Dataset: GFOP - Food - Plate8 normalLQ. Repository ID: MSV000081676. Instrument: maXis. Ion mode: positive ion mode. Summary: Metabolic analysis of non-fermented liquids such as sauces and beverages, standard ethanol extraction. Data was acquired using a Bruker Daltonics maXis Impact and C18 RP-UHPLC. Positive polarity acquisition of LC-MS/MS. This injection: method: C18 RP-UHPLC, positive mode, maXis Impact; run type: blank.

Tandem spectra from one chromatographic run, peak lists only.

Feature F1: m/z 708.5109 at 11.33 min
439.204 [10]
495.266 [68]
496.269 [24]
497.275 [4]
551.328 [85]
552.331 [32]
553.338 [6]
607.392 [100]
608.393 [41]
609.395 [8]
663.454 [90]
664.458 [45]
665.458 [10]
705.463 [16]
705.799 [13]
706.139 [14]
706.472 [9]
706.811 [5]

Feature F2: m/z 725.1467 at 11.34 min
685.436 [100]
686.439 [41]
687.443 [8]
725.146 [67]

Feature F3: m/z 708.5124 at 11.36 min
439.202 [12]
495.267 [75]
496.270 [23]
497.275 [7]
551.329 [94]
552.332 [37]
553.335 [6]
607.391 [100]
608.392 [45]
609.397 [7]
663.456 [86]
664.457 [43]
665.455 [9]
705.467 [9]
705.798 [8]
706.139 [10]
706.480 [10]
708.515 [6]

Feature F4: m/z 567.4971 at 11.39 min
200.238 [3]
282.278 [15]
283.292 [2]
299.301 [2]
310.310 [6]
311.316 [2]
327.334 [4]
564.611 [6]
565.479 [5]
565.613 [9]
567.497 [100]

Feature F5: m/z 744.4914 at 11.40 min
394.243 [4]
452.288 [6]
475.291 [4]
481.304 [6]
591.367 [5]
609.342 [16]
610.349 [5]
649.418 [4]
707.451 [4]
724.815 [23]
725.145 [31]
725.476 [18]
725.815 [11]
726.149 [4]
729.153 [3]
741.522 [4]
741.591 [4]
744.495 [100]

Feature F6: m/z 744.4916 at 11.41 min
200.234 [3]
394.248 [3]
452.789 [4]
475.288 [3]
481.309 [4]
510.329 [3]
539.353 [3]
568.369 [3]
609.341 [8]
610.348 [4]
707.453 [4]
724.813 [15]
725.144 [15]
725.476 [13]
725.810 [10]
729.155 [6]
729.495 [3]
744.493 [100]

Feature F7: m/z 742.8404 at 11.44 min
394.243 [72]
423.762 [31]
452.288 [75]
452.786 [31]
481.296 [31]
510.832 [31]
539.352 [36]
568.368 [62]
568.874 [31]
609.344 [79]
610.343 [33]
724.813 [73]
725.143 [69]
725.476 [38]
728.818 [60]
729.155 [100]
729.495 [47]
729.822 [40]

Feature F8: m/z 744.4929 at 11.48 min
394.246 [2]
417.250 [2]
423.262 [2]
423.764 [2]
452.286 [3]
452.785 [2]
475.289 [3]
481.305 [3]
510.331 [3]
533.328 [2]
539.356 [2]
609.339 [4]
649.411 [2]
707.450 [2]
728.827 [4]
729.156 [4]
729.496 [2]
744.493 [100]

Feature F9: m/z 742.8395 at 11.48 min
394.241 [48]
417.245 [55]
423.263 [90]
452.286 [100]
452.783 [52]
475.284 [70]
481.307 [59]
510.325 [45]
533.332 [73]
539.350 [52]
591.374 [60]
609.343 [86]
649.416 [43]
707.458 [50]
724.810 [55]
728.824 [76]
729.159 [94]
729.492 [89]

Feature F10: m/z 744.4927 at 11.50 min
394.241 [2]
417.245 [2]
423.265 [4]
452.285 [3]
452.788 [2]
475.289 [2]
481.308 [2]
510.333 [2]
510.826 [2]
533.331 [2]
591.370 [2]
609.342 [2]
649.414 [2]
707.451 [2]
728.825 [3]
729.158 [4]
729.485 [2]
744.493 [100]

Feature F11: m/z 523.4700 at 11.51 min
200.236 [2]
523.467 [100]

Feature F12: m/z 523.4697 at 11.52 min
522.503 [2]
522.597 [70]
523.469 [100]
523.553 [3]
523.601 [25]

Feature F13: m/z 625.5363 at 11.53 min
393.971 [4]
475.993 [4]
477.990 [4]
540.005 [13]
558.019 [3]
622.028 [100]
623.030 [35]
623.322 [9]
624.036 [6]
625.539 [34]

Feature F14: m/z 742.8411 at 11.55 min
394.243 [46]
423.265 [55]
423.766 [33]
452.284 [45]
475.289 [40]
481.304 [52]
510.328 [34]
533.327 [50]
539.347 [37]
568.366 [41]
591.371 [41]
609.340 [34]
649.417 [33]
707.450 [31]
728.824 [83]
729.157 [100]
729.495 [51]
729.824 [24]

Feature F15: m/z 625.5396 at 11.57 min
393.971 [3]
415.967 [3]
455.987 [4]
475.992 [4]
477.989 [6]
540.006 [14]
558.021 [5]
622.029 [100]
623.031 [30]
623.344 [14]
623.523 [7]
624.032 [6]
625.538 [23]

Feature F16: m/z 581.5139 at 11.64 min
281.293 [9]
282.278 [45]
283.283 [7]
299.305 [22]
300.309 [4]
537.533 [8]
538.533 [3]
578.660 [2]
579.357 [2]
579.496 [6]
581.510 [100]

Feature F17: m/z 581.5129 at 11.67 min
200.238 [2]
281.296 [5]
282.278 [21]
283.280 [3]
299.305 [7]
537.538 [4]
538.535 [2]
578.652 [2]
579.343 [2]
579.494 [9]
581.510 [100]

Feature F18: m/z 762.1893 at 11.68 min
87.041 [43]
200.239 [35]
394.241 [36]
423.262 [58]
452.284 [54]
452.800 [37]
475.284 [66]
481.304 [66]
481.810 [54]
510.329 [75]
510.833 [32]
539.344 [51]
568.364 [44]
569.379 [32]
649.419 [44]
748.166 [95]
748.502 [100]
748.839 [44]

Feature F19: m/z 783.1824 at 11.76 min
200.238 [17]
452.280 [5]
609.336 [7]
763.509 [44]
763.776 [7]
763.839 [52]
764.173 [31]
764.511 [18]
783.187 [100]

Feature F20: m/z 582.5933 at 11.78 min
281.296 [23]
282.279 [97]
283.279 [18]
299.272 [5]
299.307 [38]
300.303 [11]
537.534 [19]
538.538 [6]
579.359 [5]
579.495 [100]
580.501 [63]

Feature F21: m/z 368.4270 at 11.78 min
324.325 [24]
368.425 [100]

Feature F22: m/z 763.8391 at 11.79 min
394.741 [2]
417.246 [2]
423.263 [4]
423.768 [2]
452.287 [3]
475.288 [2]
481.300 [2]
510.327 [2]
510.829 [2]
533.325 [2]
568.364 [2]
591.376 [2]
626.411 [2]
748.176 [3]
748.506 [4]
748.842 [3]
749.167 [2]
763.839 [100]

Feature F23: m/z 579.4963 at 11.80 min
203.054 [3]
282.278 [18]
299.305 [11]
537.531 [2]
579.495 [100]

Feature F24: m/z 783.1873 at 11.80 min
99.079 [3]
200.236 [4]
417.243 [3]
423.263 [4]
452.283 [5]
481.307 [2]
481.814 [3]
510.325 [4]
591.380 [2]
763.517 [6]
763.840 [11]
764.129 [2]
764.181 [9]
764.507 [3]
767.528 [3]
767.852 [3]
768.171 [3]
783.187 [100]

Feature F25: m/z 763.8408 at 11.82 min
101.071 [2]
394.243 [3]
417.238 [3]
423.261 [2]
423.768 [2]
452.289 [2]
475.288 [2]
481.309 [2]
510.324 [2]
510.835 [2]
533.344 [2]
539.349 [4]
748.141 [2]
748.180 [4]
748.503 [4]
748.835 [3]
749.176 [2]
763.841 [100]

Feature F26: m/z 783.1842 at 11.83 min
87.044 [2]
200.235 [4]
452.265 [3]
452.785 [2]
475.292 [3]
481.302 [3]
510.329 [3]
533.331 [4]
539.848 [2]
568.368 [3]
649.414 [3]
763.514 [3]
763.841 [9]
764.174 [2]
767.519 [2]
767.852 [2]
768.185 [3]
783.188 [100]

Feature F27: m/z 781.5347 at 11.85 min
87.046 [53]
394.241 [65]
417.244 [70]
452.285 [60]
452.789 [52]
481.306 [79]
481.812 [56]
510.328 [70]
533.329 [87]
539.342 [87]
568.372 [93]
568.876 [68]
763.508 [88]
763.840 [61]
765.508 [80]
767.507 [100]
767.846 [83]
768.188 [99]

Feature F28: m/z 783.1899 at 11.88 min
200.236 [2]
394.244 [3]
417.242 [3]
423.260 [2]
423.762 [2]
452.283 [3]
452.788 [2]
475.292 [3]
481.305 [3]
539.346 [2]
568.368 [3]
568.860 [2]
707.452 [2]
765.496 [2]
767.520 [2]
767.849 [4]
768.190 [2]
783.188 [100]

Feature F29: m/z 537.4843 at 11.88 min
203.056 [4]
282.277 [27]
299.304 [3]
507.240 [4]
535.319 [5]
537.486 [100]

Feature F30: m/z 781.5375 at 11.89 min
200.236 [48]
417.247 [56]
423.267 [66]
452.287 [66]
452.784 [46]
475.289 [50]
481.303 [67]
481.812 [49]
510.325 [78]
510.833 [48]
533.335 [59]
568.373 [53]
765.496 [82]
767.516 [83]
767.855 [100]
768.179 [66]
778.532 [47]
779.516 [46]
